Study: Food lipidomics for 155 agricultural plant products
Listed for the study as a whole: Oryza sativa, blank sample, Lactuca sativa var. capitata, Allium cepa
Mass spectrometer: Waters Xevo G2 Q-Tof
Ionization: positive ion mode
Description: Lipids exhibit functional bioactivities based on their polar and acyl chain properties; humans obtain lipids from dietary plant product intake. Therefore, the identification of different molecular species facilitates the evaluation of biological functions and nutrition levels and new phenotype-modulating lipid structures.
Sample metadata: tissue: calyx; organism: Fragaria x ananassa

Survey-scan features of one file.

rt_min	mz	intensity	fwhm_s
7.40	752.720	3.2e2	13
7.41	295.227	9.2e2	6
7.41	630.592	5.7e2	8
7.41	1036.846	3.7e2	6
7.43	963.782	1.8e3	6
7.43	937.799	5.4e2	8
7.43	139.124	5.3e2	15
7.43	543.480	3.4e2	8
7.45	763.756	2.0e3	8
7.45	1023.848	1.3e3	12
7.45	913.673	1.2e3	7
7.45	1022.843	1.1e3	6
7.45	1007.848	3.6e2	8
7.45	877.768	3.4e2	12
7.48	948.788	1.5e3	12
7.48	621.621	6.7e2	7
7.48	779.710	5.3e2	14
7.48	680.600	4.2e2	9
7.48	199.170	3.3e2	12
7.48	696.687	3.2e2	6
7.50	903.769	6.1e2	7
7.50	1038.870	5.1e2	18
7.50	767.676	4.4e2	7
7.50	950.795	4.3e2	12
7.50	128.108	4.2e2	10
7.52	746.590	1.2e3	10
7.52	964.775	6.7e2	10
7.52	908.754	6.0e2	10
7.52	846.748	4.8e2	11
7.52	338.346	3.7e2	8
7.55	746.682	9.0e2	5
7.55	635.636	8.1e2	10
7.55	444.369	7.4e2	6
7.55	687.603	5.4e2	5
7.55	976.819	5.4e2	8
7.55	1021.838	4.7e2	8
7.55	835.768	4.2e2	8
7.55	695.681	3.8e2	8
7.55	425.379	3.3e2	5
7.56	994.859	1.8e3	9
7.56	795.506	1.1e3	9
7.56	391.285	1.0e3	14
7.56	635.621	7.4e2	11
7.56	745.651	7.0e2	11
7.56	1034.838	4.5e2	8
7.58	766.686	1.4e3	10
7.58	1049.861	9.6e2	10
7.58	543.491	9.2e2	8
7.58	300.290	8.1e2	8
7.58	652.668	6.7e2	30
7.58	883.705	6.6e2	9
7.58	687.646	5.1e2	6
7.58	834.775	4.1e2	14
7.60	658.611	1.1e3	7
7.60	747.678	9.1e2	10
7.60	1050.887	4.3e2	7
7.61	754.693	1.6e3	7
7.61	188.957	1.0e3	8
7.61	709.630	9.5e2	9
7.61	973.792	8.4e2	11
7.61	410.384	8.3e2	11
7.61	747.600	8.1e2	5
7.61	1060.913	6.1e2	7
7.61	784.579	5.7e2	19
7.61	992.830	5.5e2	8
7.61	1062.910	3.2e2	14
7.62	445.378	1.2e3	12
7.62	444.376	1.1e3	8
7.62	397.381	7.6e2	14
7.62	1061.893	7.3e2	5
7.62	688.488	6.8e2	16
7.62	712.486	4.7e2	13
7.62	834.734	3.3e2	11
7.64	793.698	9.7e2	10
7.64	149.023	7.4e2	16
7.64	945.755	6.7e2	5
7.64	1035.876	5.6e2	6
7.64	619.613	4.5e2	7
7.66	203.179	9.2e2	16
7.66	906.758	7.4e2	5
7.66	728.694	6.4e2	4
7.66	946.785	4.7e2	5
7.66	1544.181	4.5e2	9
7.68	793.796	1.8e3	6
7.68	792.699	9.0e2	11
7.68	873.562	4.8e2	6
7.72	908.769	1.9e3	10
7.72	924.773	1.8e3	14
7.72	1011.839	1.1e3	16
7.72	998.822	1.0e3	14
7.72	391.278	9.3e2	20
7.72	900.704	9.2e2	12
7.72	947.755	7.8e2	11
7.72	652.646	6.1e2	23
7.72	781.710	4.1e2	18
7.76	147.931	1.1e3	17
7.79	656.617	1.5e3	14
7.79	969.597	1.5e3	7
7.79	171.151	5.9e2	30
7.79	820.721	5.4e2	11
